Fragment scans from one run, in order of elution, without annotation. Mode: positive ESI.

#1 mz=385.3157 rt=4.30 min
<pre>
[305.1022, 16%]
[305.1386, 11%]
[322.1286, 9%]
[323.1127, 21%]
[323.2513, 57%]
[333.0966, 13%]
[333.1334, 16%]
[340.2573, 13%]
[341.2617, 100%]
[350.1260, 9%]
[351.1074, 26%]
[351.1445, 14%]
[368.1240, 12%]
[369.1178, 13%]
</pre>

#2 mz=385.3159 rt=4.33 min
<pre>
[62.8909, 62%]
[64.9385, 67%]
[139.1275, 98%]
[142.0887, 68%]
[165.1023, 57%]
[215.2154, 64%]
[260.9245, 65%]
[297.2334, 65%]
[297.7575, 67%]
[301.2834, 100%]
[302.9736, 69%]
</pre>

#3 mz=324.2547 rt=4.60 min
<pre>
[114.0909, 3%]
[115.0943, 2%]
[116.0969, 1%]
[209.1644, 6%]
[210.1679, 13%]
[211.1705, 14%]
[226.1901, 1%]
[227.1943, 3%]
[228.1968, 3%]
[324.2538, 100%]
</pre>

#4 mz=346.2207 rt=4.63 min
<pre>
[60.0441, 1%]
[102.0547, 15%]
[120.0654, 14%]
[147.1165, 1%]
[207.1375, 1%]
[217.1582, 1%]
[245.1543, 2%]
[263.1638, 2%]
[284.2216, 3%]
[292.1904, 1%]
[310.2025, 2%]
[328.0549, 1%]
[328.2116, 19%]
[346.2253, 100%]
</pre>

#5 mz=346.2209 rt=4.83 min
<pre>
[60.0442, 7%]
[102.0547, 90%]
[120.0653, 79%]
[147.1167, 12%]
[159.1164, 8%]
[245.1537, 12%]
[263.1636, 10%]
[284.2216, 10%]
[300.1208, 8%]
[310.2013, 12%]
[311.1122, 8%]
[328.1201, 13%]
[328.1615, 9%]
[328.2118, 100%]
</pre>

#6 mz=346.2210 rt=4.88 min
<pre>
[102.0546, 88%]
[120.0653, 74%]
[229.1606, 8%]
[245.1537, 9%]
[263.1632, 12%]
[265.1070, 10%]
[266.2107, 9%]
[283.1183, 8%]
[284.2212, 13%]
[310.2005, 13%]
[311.1118, 10%]
[328.1220, 10%]
[328.1605, 10%]
[328.2115, 100%]
</pre>

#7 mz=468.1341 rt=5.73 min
<pre>
[102.0659, 7%]
[282.1809, 2%]
[322.2117, 3%]
[340.2225, 100%]
[355.2596, 2%]
[387.1456, 2%]
[450.1226, 11%]
[468.1337, 73%]
</pre>

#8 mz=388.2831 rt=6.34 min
<pre>
[326.2840, 1%]
[370.2735, 1%]
[388.2865, 100%]
</pre>

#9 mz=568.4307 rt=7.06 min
<pre>
[209.1642, 7%]
[210.1673, 7%]
[211.1702, 3%]
[229.1624, 3%]
[322.2464, 6%]
[323.2510, 10%]
[324.2550, 9%]
[343.2488, 4%]
[436.3348, 8%]
[437.3376, 15%]
[454.3462, 3%]
[455.3485, 6%]
[550.4216, 62%]
[568.4318, 100%]
</pre>

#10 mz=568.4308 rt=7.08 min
<pre>
[209.1644, 7%]
[210.1677, 6%]
[211.1703, 3%]
[229.1625, 3%]
[322.2464, 6%]
[323.2509, 10%]
[324.2545, 8%]
[342.2417, 3%]
[343.2481, 4%]
[436.3347, 7%]
[437.3379, 17%]
[455.3484, 7%]
[550.4216, 65%]
[568.4321, 100%]
</pre>

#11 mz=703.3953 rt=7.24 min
<pre>
[95.0950, 1%]
[212.9682, 1%]
[628.3454, 1%]
[703.3966, 100%]
</pre>

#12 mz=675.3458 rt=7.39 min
<pre>
[176.1065, 28%]
[177.1129, 2%]
[206.1171, 3%]
[216.1009, 1%]
[234.1123, 3%]
[243.1323, 1%]
[287.1613, 1%]
[293.1474, 1%]
[331.1871, 1%]
[332.1899, 1%]
[601.3463, 28%]
[602.3496, 4%]
[675.3464, 100%]
</pre>

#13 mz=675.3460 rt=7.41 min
<pre>
[133.0861, 1%]
[176.1065, 23%]
[177.1154, 2%]
[199.1078, 1%]
[206.1181, 2%]
[234.1135, 2%]
[243.1341, 2%]
[244.1378, 1%]
[287.1591, 1%]
[288.1637, 2%]
[293.1497, 1%]
[331.1845, 1%]
[601.3460, 28%]
[675.3463, 100%]
</pre>

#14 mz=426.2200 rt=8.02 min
<pre>
[126.0545, 3%]
[152.0703, 6%]
[234.1484, 19%]
[264.1952, 2%]
[390.2000, 8%]
[407.2171, 3%]
[408.2140, 100%]
[426.2216, 14%]
</pre>

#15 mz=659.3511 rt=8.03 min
<pre>
[122.0134, 1%]
[173.1341, 1%]
[176.1068, 23%]
[177.1148, 1%]
[205.0873, 1%]
[206.1166, 4%]
[234.1114, 4%]
[253.2077, 1%]
[288.0901, 1%]
[320.2116, 1%]
[423.6759, 1%]
[475.4049, 1%]
[585.3524, 26%]
[659.3528, 100%]
</pre>

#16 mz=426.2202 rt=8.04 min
<pre>
[152.0704, 4%]
[234.1484, 15%]
[390.1999, 7%]
[407.2162, 3%]
[408.2251, 100%]
[426.2199, 10%]
</pre>

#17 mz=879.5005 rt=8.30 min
<pre>
[686.2970, 2%]
[879.5014, 100%]
</pre>

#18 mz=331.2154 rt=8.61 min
<pre>
[257.1529, 1%]
[267.1374, 1%]
[271.1322, 1%]
[285.1501, 1%]
[313.1093, 2%]
[313.1452, 1%]
[313.1815, 1%]
[331.2159, 100%]
</pre>

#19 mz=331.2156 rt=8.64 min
<pre>
[271.1312, 1%]
[285.1505, 1%]
[313.1104, 1%]
[313.1458, 1%]
[313.1748, 1%]
[331.2159, 100%]
</pre>

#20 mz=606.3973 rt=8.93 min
<pre>
[166.1224, 100%]
[308.2215, 14%]
[556.3611, 4%]
[574.3727, 30%]
</pre>

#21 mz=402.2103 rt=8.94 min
<pre>
[84.0551, 5%]
[174.0910, 8%]
[179.0698, 4%]
[192.1013, 4%]
[193.0854, 5%]
[257.1523, 4%]
[324.1952, 13%]
[342.2056, 9%]
[348.2070, 9%]
[366.2170, 100%]
[366.2749, 6%]
[370.1676, 4%]
[384.1830, 9%]
[384.2252, 61%]
</pre>

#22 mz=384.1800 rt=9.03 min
<pre>
[279.1959, 1%]
[303.1574, 1%]
[306.1677, 1%]
[320.1829, 27%]
[321.1684, 1%]
[331.1534, 1%]
[349.1641, 1%]
[366.2270, 1%]
[367.1743, 1%]
[369.1575, 1%]
[384.1812, 100%]
</pre>

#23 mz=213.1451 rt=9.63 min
<pre>
[111.0071, 1%]
[129.0181, 1%]
[139.0024, 17%]
[150.1355, 1%]
[157.0129, 12%]
[167.0337, 1%]
[167.1627, 1%]
[185.0444, 1%]
[213.1457, 100%]
</pre>

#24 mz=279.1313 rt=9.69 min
<pre>
[153.0551, 21%]
[157.0491, 76%]
[158.0525, 49%]
[159.0541, 100%]
[173.0972, 23%]
[215.1074, 24%]
[219.0999, 43%]
[219.1376, 23%]
[233.1172, 23%]
[233.1548, 22%]
[237.1473, 57%]
[243.1016, 22%]
[251.1429, 24%]
[261.1498, 39%]
</pre>

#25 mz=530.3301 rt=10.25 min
<pre>
[182.1538, 27%]
[183.1572, 15%]
[184.1603, 2%]
[195.1616, 2%]
[196.1652, 1%]
[236.1488, 2%]
[266.2112, 1%]
[267.2147, 1%]
[277.1802, 1%]
[282.2381, 1%]
[295.1892, 1%]
[512.3210, 15%]
[513.3256, 2%]
[530.3308, 100%]
</pre>

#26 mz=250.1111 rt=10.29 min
<pre>
[69.0697, 3%]
[182.0493, 100%]
[190.1217, 2%]
[194.0493, 16%]
[250.1133, 80%]
</pre>

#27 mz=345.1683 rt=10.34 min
<pre>
[219.1012, 10%]
[243.1375, 8%]
[245.1167, 9%]
[257.1533, 16%]
[259.1326, 38%]
[261.1118, 26%]
[267.1376, 8%]
[281.1549, 8%]
[285.1482, 34%]
[287.1274, 100%]
[299.1637, 20%]
[303.1586, 30%]
[327.1609, 26%]
[345.1710, 88%]
</pre>

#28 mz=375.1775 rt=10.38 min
<pre>
[255.1379, 3%]
[269.1536, 4%]
[283.1684, 4%]
[297.1500, 5%]
[311.1661, 5%]
[315.1258, 3%]
[315.1612, 5%]
[329.1767, 8%]
[333.1692, 3%]
[339.1614, 4%]
[343.1557, 4%]
[357.1708, 10%]
[357.2077, 7%]
[375.1802, 100%]
</pre>

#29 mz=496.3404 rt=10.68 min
<pre>
[104.1065, 3%]
[182.1537, 100%]
[183.1571, 56%]
</pre>

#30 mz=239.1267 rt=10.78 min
<pre>
[83.0852, 10%]
[89.0593, 9%]
[151.1114, 11%]
[153.0908, 12%]
[161.1321, 8%]
[179.1064, 31%]
[181.0857, 21%]
[189.1269, 9%]
[193.1221, 14%]
[197.1169, 70%]
[207.1376, 15%]
[221.1164, 18%]
[221.1524, 10%]
[239.1243, 100%]
</pre>

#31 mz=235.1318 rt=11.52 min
<pre>
[107.0852, 19%]
[127.0387, 29%]
[159.1166, 10%]
[161.0958, 4%]
[175.1114, 11%]
[189.1269, 11%]
[191.1427, 11%]
[193.1215, 5%]
[203.1063, 12%]
[207.1371, 5%]
[217.0856, 5%]
[217.1218, 15%]
[217.1584, 7%]
[235.1308, 100%]
</pre>

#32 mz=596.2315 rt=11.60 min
<pre>
[89.8722, 5%]
[104.1064, 20%]
[109.1008, 5%]
[117.9897, 6%]
[126.0753, 5%]
[140.0399, 5%]
[184.0729, 100%]
[187.1467, 4%]
[235.7877, 5%]
[397.7532, 5%]
[450.2493, 6%]
[489.5517, 6%]
[498.3909, 8%]
[519.2144, 5%]
</pre>

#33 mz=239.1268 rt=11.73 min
<pre>
[89.0594, 7%]
[119.0852, 6%]
[133.1009, 11%]
[137.0959, 10%]
[151.1116, 17%]
[161.0960, 13%]
[163.1115, 14%]
[165.0909, 23%]
[179.1065, 51%]
[180.1143, 40%]
[193.1220, 52%]
[197.1167, 7%]
[207.1013, 94%]
[239.1249, 100%]
</pre>

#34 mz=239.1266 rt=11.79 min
<pre>
[89.0594, 6%]
[133.0862, 4%]
[133.1010, 7%]
[137.0959, 8%]
[151.1116, 11%]
[161.0958, 9%]
[163.1115, 9%]
[165.0908, 14%]
[179.1064, 100%]
[180.1142, 26%]
[193.1220, 33%]
[207.1013, 57%]
[221.1174, 6%]
[239.1247, 65%]
</pre>

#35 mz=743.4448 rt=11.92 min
<pre>
[125.0603, 3%]
[192.1396, 2%]
[363.7520, 2%]
[393.2761, 2%]
[539.3295, 11%]
[570.8958, 2%]
[573.6597, 2%]
[581.3460, 2%]
[646.2280, 2%]
[689.4219, 3%]
[707.4291, 9%]
[711.4133, 3%]
[725.4355, 27%]
[743.4473, 100%]
</pre>

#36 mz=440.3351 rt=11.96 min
<pre>
[102.0546, 4%]
[123.1167, 3%]
[137.0958, 10%]
[184.1324, 6%]
[268.2258, 4%]
[306.2432, 3%]
[330.2791, 8%]
[348.2894, 14%]
[366.2997, 27%]
[378.3352, 6%]
[404.3155, 5%]
[422.1656, 4%]
[422.3255, 21%]
[440.3394, 100%]
</pre>

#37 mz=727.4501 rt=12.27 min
<pre>
[179.1073, 3%]
[184.0737, 5%]
[211.1700, 3%]
[252.0297, 3%]
[309.0183, 4%]
[363.0872, 4%]
[464.8274, 3%]
[563.0690, 5%]
[565.2559, 17%]
[565.3859, 5%]
[653.3218, 4%]
[700.1947, 3%]
[709.4487, 11%]
[727.4539, 100%]
</pre>

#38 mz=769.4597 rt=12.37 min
<pre>
[104.1072, 1%]
[612.7800, 1%]
[673.4218, 2%]
[691.4293, 13%]
[692.4338, 2%]
[709.4404, 44%]
[710.4448, 12%]
[751.4482, 3%]
[752.4583, 2%]
[769.4619, 100%]
</pre>

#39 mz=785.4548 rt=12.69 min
<pre>
[112.1115, 2%]
[133.0851, 2%]
[135.0795, 3%]
[234.1121, 6%]
[653.3935, 2%]
[671.3972, 3%]
[689.4128, 11%]
[707.4250, 34%]
[708.4256, 5%]
[725.4359, 80%]
[726.4365, 10%]
[767.4509, 14%]
[768.4430, 2%]
[785.4582, 100%]
</pre>

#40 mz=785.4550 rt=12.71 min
<pre>
[89.0593, 3%]
[104.1063, 3%]
[234.1129, 12%]
[242.0318, 3%]
[413.2027, 3%]
[576.2923, 3%]
[671.3978, 8%]
[689.4133, 15%]
[707.4227, 39%]
[725.4354, 87%]
[749.4327, 3%]
[767.4487, 17%]
[775.6729, 3%]
[785.4584, 100%]
</pre>

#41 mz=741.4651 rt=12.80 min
<pre>
[93.0688, 1%]
[119.0982, 1%]
[121.1644, 1%]
[141.1583, 1%]
[406.1128, 1%]
[491.1158, 1%]
[596.9802, 1%]
[656.8085, 1%]
[663.4373, 2%]
[681.4447, 17%]
[682.4500, 4%]
[723.4518, 1%]
[724.4563, 1%]
[741.4663, 100%]
</pre>

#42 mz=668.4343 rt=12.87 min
<pre>
[156.1013, 2%]
[184.0732, 1%]
[210.1844, 1%]
[238.1799, 2%]
[312.2169, 3%]
[444.3487, 3%]
[462.3552, 1%]
[500.3742, 5%]
[518.3831, 24%]
[536.3937, 61%]
[540.3420, 1%]
[650.4232, 2%]
[668.4359, 100%]
</pre>

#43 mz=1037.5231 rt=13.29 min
<pre>
[78.8924, 3%]
[289.1106, 3%]
[315.1043, 3%]
[364.2444, 3%]
[567.4012, 4%]
[593.3796, 6%]
[611.3878, 36%]
[679.8200, 4%]
[697.9893, 5%]
[743.4308, 100%]
[875.4742, 6%]
[905.4828, 42%]
[992.7025, 4%]
[1037.5348, 6%]
</pre>

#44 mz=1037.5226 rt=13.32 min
<pre>
[149.8765, 3%]
[161.0715, 3%]
[434.2928, 2%]
[593.3809, 6%]
[611.3888, 35%]
[743.4308, 100%]
[875.4728, 4%]
[905.4820, 40%]
[1037.5190, 6%]
</pre>

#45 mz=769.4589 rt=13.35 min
<pre>
[150.0256, 4%]
[303.9869, 3%]
[306.8432, 3%]
[446.2656, 2%]
[543.5854, 3%]
[584.8181, 2%]
[609.3826, 8%]
[673.4165, 3%]
[691.4318, 12%]
[695.7382, 2%]
[708.1918, 3%]
[709.4391, 44%]
[751.4563, 9%]
[769.4628, 100%]
</pre>

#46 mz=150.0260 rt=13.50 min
<pre>
[121.0282, 1%]
[122.0316, 3%]
[150.0268, 100%]
</pre>

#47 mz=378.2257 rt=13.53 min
<pre>
[95.0487, 20%]
[95.0852, 8%]
[102.0546, 17%]
[121.1007, 18%]
[137.0959, 14%]
[139.1114, 64%]
[165.0906, 100%]
[214.1432, 27%]
[229.1579, 13%]
[243.1739, 20%]
[267.1736, 10%]
[285.1843, 20%]
[360.2165, 11%]
[378.2290, 54%]
</pre>

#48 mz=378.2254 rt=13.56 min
<pre>
[95.0486, 20%]
[102.0545, 18%]
[121.1006, 16%]
[137.0955, 12%]
[139.1113, 73%]
[165.0904, 100%]
[214.1432, 29%]
[229.1582, 14%]
[243.1736, 22%]
[267.1732, 10%]
[285.1838, 23%]
[333.2043, 10%]
[360.2180, 11%]
[378.2290, 63%]
</pre>

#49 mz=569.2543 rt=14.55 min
<pre>
[76.0562, 2%]
[101.9573, 2%]
[109.1014, 3%]
[151.0746, 2%]
[184.0738, 3%]
[187.0977, 4%]
[193.1232, 2%]
[209.0799, 2%]
[381.1910, 2%]
[383.1669, 62%]
[401.2144, 3%]
[423.1973, 24%]
[451.1773, 3%]
[569.2519, 100%]
</pre>

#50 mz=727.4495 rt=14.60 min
<pre>
[184.0732, 7%]
[215.1090, 2%]
[387.2631, 5%]
[405.2724, 7%]
[562.8994, 2%]
[571.6030, 2%]
[659.4029, 5%]
[662.4238, 3%]
[677.4116, 27%]
[695.4249, 100%]
[727.4557, 46%]
</pre>

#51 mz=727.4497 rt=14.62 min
<pre>
[104.1066, 3%]
[184.0733, 5%]
[207.1395, 2%]
[387.2647, 4%]
[405.2725, 7%]
[659.4094, 6%]
[677.4125, 19%]
[695.4244, 100%]
[709.4366, 3%]
[727.4560, 35%]
</pre>

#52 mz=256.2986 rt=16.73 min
<pre>
[154.0867, 1%]
[256.2993, 100%]
</pre>

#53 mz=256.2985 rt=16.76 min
<pre>
[256.0268, 3%]
[256.0842, 3%]
[256.1217, 2%]
[256.1696, 11%]
[256.1958, 3%]
[256.2993, 100%]
</pre>

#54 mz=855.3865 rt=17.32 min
<pre>
[89.0598, 7%]
[133.0858, 8%]
[145.1029, 8%]
[176.9794, 7%]
[221.1310, 7%]
[378.2883, 8%]
[459.2737, 18%]
[493.2509, 11%]
[546.6364, 8%]
[596.6696, 11%]
[676.1633, 8%]
[678.0378, 7%]
[813.6036, 10%]
[855.3769, 100%]
</pre>

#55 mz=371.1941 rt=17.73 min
<pre>
[147.0650, 4%]
[169.1216, 2%]
[277.2157, 6%]
[295.2262, 12%]
[335.2186, 100%]
[353.2155, 2%]
[353.2496, 3%]
[371.1923, 62%]
</pre>

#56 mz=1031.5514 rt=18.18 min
<pre>
[83.9970, 4%]
[282.9003, 4%]
[325.0799, 4%]
[547.3984, 4%]
[588.8272, 4%]
[698.0849, 5%]
[725.7906, 4%]
[789.4291, 8%]
[901.8366, 4%]
[902.7643, 4%]
[995.5257, 11%]
[1013.5416, 57%]
[1015.6656, 6%]
[1031.5546, 100%]
</pre>

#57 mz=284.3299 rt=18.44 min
<pre>
[284.0582, 2%]
[284.2088, 13%]
[284.3304, 100%]
</pre>

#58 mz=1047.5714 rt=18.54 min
<pre>
[73.0575, 3%]
[183.9465, 3%]
[307.9305, 3%]
[316.3526, 3%]
[620.3652, 3%]
[747.7690, 3%]
[773.4338, 7%]
[881.3481, 3%]
[930.7655, 3%]
[987.7869, 3%]
[997.5334, 13%]
[1014.5456, 5%]
[1015.5481, 100%]
[1047.5753, 14%]
</pre>

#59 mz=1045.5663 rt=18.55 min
<pre>
[95.1195, 3%]
[119.0952, 3%]
[139.0305, 3%]
[276.0535, 3%]
[334.9903, 3%]
[347.9215, 4%]
[457.9308, 3%]
[652.4447, 5%]
[669.6194, 3%]
[771.4185, 9%]
[951.5553, 5%]
[995.5295, 12%]
[1013.5409, 100%]
[1045.5735, 13%]
</pre>

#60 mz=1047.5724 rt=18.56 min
<pre>
[147.8523, 6%]
[269.9813, 5%]
[353.7053, 5%]
[367.2215, 5%]
[414.1599, 7%]
[440.8441, 5%]
[507.9023, 5%]
[650.6924, 5%]
[741.4307, 5%]
[773.4247, 7%]
[810.2163, 5%]
[997.5300, 15%]
[1015.5490, 100%]
[1047.5770, 18%]
</pre>

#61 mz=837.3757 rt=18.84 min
<pre>
[184.0750, 5%]
[227.2002, 16%]
[228.2030, 10%]
[555.2374, 4%]
[721.3404, 5%]
[837.3746, 100%]
</pre>

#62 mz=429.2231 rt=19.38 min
<pre>
[95.0859, 2%]
[109.1010, 3%]
[121.1016, 2%]
[149.1335, 2%]
[151.0740, 2%]
[151.1120, 3%]
[169.0833, 16%]
[171.0050, 3%]
[189.0150, 4%]
[301.1415, 11%]
[317.0990, 39%]
[397.2360, 2%]
[411.2922, 3%]
[429.2204, 100%]
</pre>

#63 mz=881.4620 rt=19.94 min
<pre>
[50.9957, 7%]
[97.0646, 10%]
[104.1067, 8%]
[112.9673, 8%]
[184.0735, 11%]
[207.7548, 7%]
[227.1761, 11%]
[401.0099, 8%]
[411.2505, 13%]
[453.8271, 11%]
[567.0258, 7%]
[731.4138, 8%]
[835.6981, 8%]
[881.4631, 100%]
</pre>

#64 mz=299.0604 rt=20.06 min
<pre>
[61.9079, 29%]
[63.9974, 29%]
[80.8944, 31%]
[103.0639, 34%]
[107.8446, 40%]
[107.8851, 33%]
[121.9693, 30%]
[122.9276, 31%]
[138.9075, 36%]
[156.8390, 36%]
[215.0228, 38%]
[253.1951, 63%]
[283.0463, 49%]
[285.0286, 100%]
</pre>

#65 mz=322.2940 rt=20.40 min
<pre>
[60.9636, 15%]
[68.9379, 14%]
[85.1012, 16%]
[99.8908, 14%]
[129.0455, 16%]
[158.8295, 16%]
[165.1619, 15%]
[208.0660, 19%]
[209.1640, 100%]
[209.9109, 26%]
[217.1261, 16%]
[271.2628, 17%]
[281.1092, 17%]
[318.0484, 24%]
</pre>

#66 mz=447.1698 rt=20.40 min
<pre>
[95.0853, 3%]
[107.0854, 2%]
[109.0642, 3%]
[109.1005, 4%]
[119.0852, 3%]
[135.0795, 2%]
[149.0959, 3%]
[151.1112, 4%]
[177.1261, 2%]
[183.1160, 2%]
[367.2445, 100%]
[373.1886, 5%]
[403.2630, 3%]
</pre>

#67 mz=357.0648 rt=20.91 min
<pre>
[73.0464, 7%]
[91.0570, 100%]
[92.0560, 7%]
[93.0538, 20%]
[114.0730, 13%]
[270.9750, 26%]
[285.0093, 14%]
[286.0102, 7%]
[287.0074, 53%]
[288.9854, 25%]
[297.0946, 7%]
[303.0195, 10%]
[305.0173, 42%]
[357.0676, 92%]
</pre>

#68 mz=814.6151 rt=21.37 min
<pre>
[62.9606, 2%]
[104.1066, 10%]
[160.0976, 3%]
[184.0728, 4%]
[192.1223, 5%]
[373.2128, 3%]
[383.1908, 2%]
[486.3777, 13%]
[524.1901, 2%]
[558.3773, 6%]
[559.3817, 2%]
[623.4973, 4%]
[766.7957, 2%]
[814.6172, 100%]
</pre>

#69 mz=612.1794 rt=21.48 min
<pre>
[91.0570, 50%]
[167.0551, 33%]
[239.0945, 58%]
[240.0954, 19%]
[241.0914, 27%]
[285.0086, 20%]
[299.0611, 40%]
[300.0617, 18%]
[301.0588, 31%]
[355.0692, 61%]
[356.0696, 42%]
[357.0672, 100%]
[375.0782, 24%]
[420.9925, 24%]
</pre>

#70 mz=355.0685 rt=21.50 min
<pre>
[73.0465, 8%]
[91.0570, 100%]
[93.0363, 3%]
[109.0677, 3%]
[114.0731, 17%]
[268.9779, 32%]
[285.0092, 65%]
[286.9884, 24%]
[303.0197, 39%]
[304.9987, 5%]
[339.0376, 3%]
[355.0693, 68%]
</pre>

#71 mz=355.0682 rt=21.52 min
<pre>
[73.0464, 6%]
[91.0569, 100%]
[109.0675, 5%]
[114.0729, 16%]
[266.9990, 2%]
[268.9774, 32%]
[285.0089, 67%]
[286.9881, 27%]
[303.0193, 47%]
[304.9989, 7%]
[339.0364, 3%]
[355.0689, 68%]
</pre>

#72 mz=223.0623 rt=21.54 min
<pre>
[181.1015, 2%]
[195.1165, 2%]
[205.1227, 3%]
[207.0299, 8%]
[211.0551, 2%]
[214.9859, 5%]
[217.0653, 4%]
[223.0640, 100%]
</pre>

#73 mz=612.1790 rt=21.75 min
<pre>
[91.0570, 46%]
[167.0551, 36%]
[239.0945, 57%]
[240.0949, 20%]
[241.0914, 26%]
[285.0090, 21%]
[299.0611, 40%]
[300.0622, 19%]
[301.0586, 35%]
[355.0691, 60%]
[356.0700, 38%]
[357.0670, 100%]
[375.0774, 27%]
[420.9924, 22%]
</pre>

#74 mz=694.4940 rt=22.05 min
<pre>
[439.2014, 9%]
[495.2646, 100%]
[551.3270, 95%]
[607.3893, 31%]
[663.4485, 4%]
</pre>

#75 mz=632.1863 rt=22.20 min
<pre>
[91.0571, 43%]
[223.0631, 82%]
[224.0639, 22%]
[225.0415, 21%]
[225.0607, 31%]
[285.0071, 18%]
[299.0606, 52%]
[300.0618, 19%]
[301.0589, 42%]
[355.0693, 59%]
[356.0696, 32%]
[357.0674, 100%]
[361.0258, 23%]
[375.0768, 21%]
</pre>

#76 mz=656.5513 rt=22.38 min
<pre>
[109.1008, 6%]
[144.1011, 5%]
[162.1126, 3%]
[173.1164, 4%]
[236.1489, 24%]
[383.2437, 4%]
[418.3155, 4%]
[428.3364, 25%]
[446.3464, 100%]
[467.3725, 6%]
[474.3782, 9%]
[656.5452, 33%]
</pre>

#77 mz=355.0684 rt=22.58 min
<pre>
[73.0453, 4%]
[91.0556, 100%]
[91.0613, 13%]
[93.0348, 3%]
[109.0660, 4%]
[114.0729, 17%]
[268.9775, 32%]
[285.0090, 68%]
[286.9881, 27%]
[303.0193, 48%]
[304.9991, 7%]
[339.0403, 2%]
[355.0698, 43%]
</pre>

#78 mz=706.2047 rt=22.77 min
<pre>
[91.0570, 45%]
[223.0632, 59%]
[285.0086, 26%]
[299.0606, 65%]
[300.0613, 23%]
[301.0590, 51%]
[303.0198, 25%]
[355.0688, 88%]
[356.0694, 48%]
[357.0676, 100%]
[359.0284, 49%]
[360.0285, 23%]
[361.0249, 58%]
[375.0790, 25%]
</pre>

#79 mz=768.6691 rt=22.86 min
<pre>
[97.1012, 3%]
[126.0547, 14%]
[376.3202, 100%]
[768.6584, 73%]
</pre>

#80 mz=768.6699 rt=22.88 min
<pre>
[97.1016, 3%]
[111.1171, 4%]
[115.0752, 3%]
[124.0396, 3%]
[126.0549, 15%]
[216.8584, 2%]
[376.3205, 100%]
[691.3981, 2%]
[768.6595, 73%]
</pre>

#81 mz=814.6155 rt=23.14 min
<pre>
[192.1211, 8%]
[250.2075, 7%]
[445.3329, 7%]
[468.3009, 6%]
[477.2143, 7%]
[486.3773, 10%]
[516.4313, 7%]
[669.2485, 7%]
[673.3469, 11%]
[688.4436, 8%]
[715.0814, 7%]
[739.5150, 6%]
[746.5304, 7%]
[814.6166, 100%]
</pre>

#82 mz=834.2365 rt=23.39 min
<pre>
[91.0569, 29%]
[167.0551, 64%]
[225.0430, 29%]
[239.0944, 89%]
[241.0916, 23%]
[285.0081, 23%]
[299.0610, 100%]
[300.0619, 38%]
[301.0584, 38%]
[355.0691, 87%]
[356.0697, 43%]
[357.0672, 60%]
[359.0271, 47%]
[361.0261, 25%]
</pre>

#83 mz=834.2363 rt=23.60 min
<pre>
[91.0570, 34%]
[167.0551, 66%]
[225.0423, 30%]
[239.0943, 95%]
[241.0912, 23%]
[299.0610, 100%]
[300.0616, 37%]
[301.0583, 44%]
[355.0689, 75%]
[356.0699, 42%]
[357.0671, 56%]
[359.0272, 47%]
[360.0277, 23%]
[361.0253, 29%]
</pre>

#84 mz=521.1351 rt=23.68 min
<pre>
[91.0569, 27%]
[149.0447, 13%]
[167.0552, 59%]
[168.0549, 13%]
[169.0517, 12%]
[239.0943, 12%]
[299.0609, 84%]
[300.0612, 36%]
[301.0589, 100%]
[343.1306, 11%]
[344.9725, 9%]
[346.9749, 33%]
[361.0249, 14%]
[417.0334, 12%]
</pre>

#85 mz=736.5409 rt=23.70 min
<pre>
[71.0853, 5%]
[85.1008, 4%]
[236.1488, 3%]
[327.0773, 24%]
[453.2179, 83%]
[500.3946, 4%]
[579.3583, 100%]
[705.4991, 52%]
</pre>

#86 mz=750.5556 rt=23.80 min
<pre>
[71.0852, 5%]
[85.1011, 4%]
[327.0773, 21%]
[453.2181, 76%]
[522.0235, 2%]
[579.3585, 100%]
[705.4987, 58%]
</pre>

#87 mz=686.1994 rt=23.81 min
<pre>
[91.0571, 46%]
[167.0554, 35%]
[225.0428, 25%]
[239.0948, 45%]
[240.0956, 13%]
[241.0918, 18%]
[299.0614, 22%]
[301.0593, 13%]
[355.0699, 24%]
[356.0707, 15%]
[357.0676, 28%]
[359.0281, 90%]
[360.0286, 48%]
[361.0261, 100%]
</pre>

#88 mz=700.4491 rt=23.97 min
<pre>
[71.0851, 6%]
[85.1007, 2%]
[86.0056, 24%]
[102.0005, 10%]
[147.0435, 2%]
[182.1531, 3%]
[198.1309, 16%]
[214.1257, 100%]
[242.9869, 2%]
[273.1845, 21%]
[319.0180, 8%]
[375.1510, 3%]
[445.1592, 15%]
[571.3001, 34%]
</pre>

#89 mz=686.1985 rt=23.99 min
<pre>
[91.0570, 43%]
[167.0551, 38%]
[225.0427, 28%]
[239.0945, 47%]
[240.0951, 13%]
[241.0914, 16%]
[299.0613, 20%]
[301.0587, 12%]
[355.0692, 26%]
[356.0699, 16%]
[357.0671, 30%]
[359.0277, 92%]
[360.0279, 49%]
[361.0255, 100%]
</pre>

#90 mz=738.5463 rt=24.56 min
<pre>
[71.0852, 14%]
[85.1004, 5%]
[326.6506, 5%]
[327.0764, 11%]
[328.0799, 14%]
[329.0835, 6%]
[361.9300, 6%]
[453.2126, 16%]
[454.2209, 54%]
[455.2245, 46%]
[579.3604, 7%]
[580.3625, 55%]
[581.3633, 100%]
[707.5038, 88%]
</pre>

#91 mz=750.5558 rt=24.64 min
<pre>
[85.1009, 4%]
[87.9846, 4%]
[162.8217, 4%]
[241.9176, 4%]
[250.0726, 4%]
[327.0791, 11%]
[357.1458, 100%]
[358.1498, 35%]
[359.1471, 7%]
[375.1583, 9%]
[453.2196, 25%]
[470.1375, 4%]
[579.3546, 22%]
[705.4963, 11%]
</pre>

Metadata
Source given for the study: environmental samples
Mass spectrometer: LTQ Orbitrap Elite
Material: bulk seawater dissolved organic matter
Extract: solid phase extraction, PPL 200 mg
Dataset: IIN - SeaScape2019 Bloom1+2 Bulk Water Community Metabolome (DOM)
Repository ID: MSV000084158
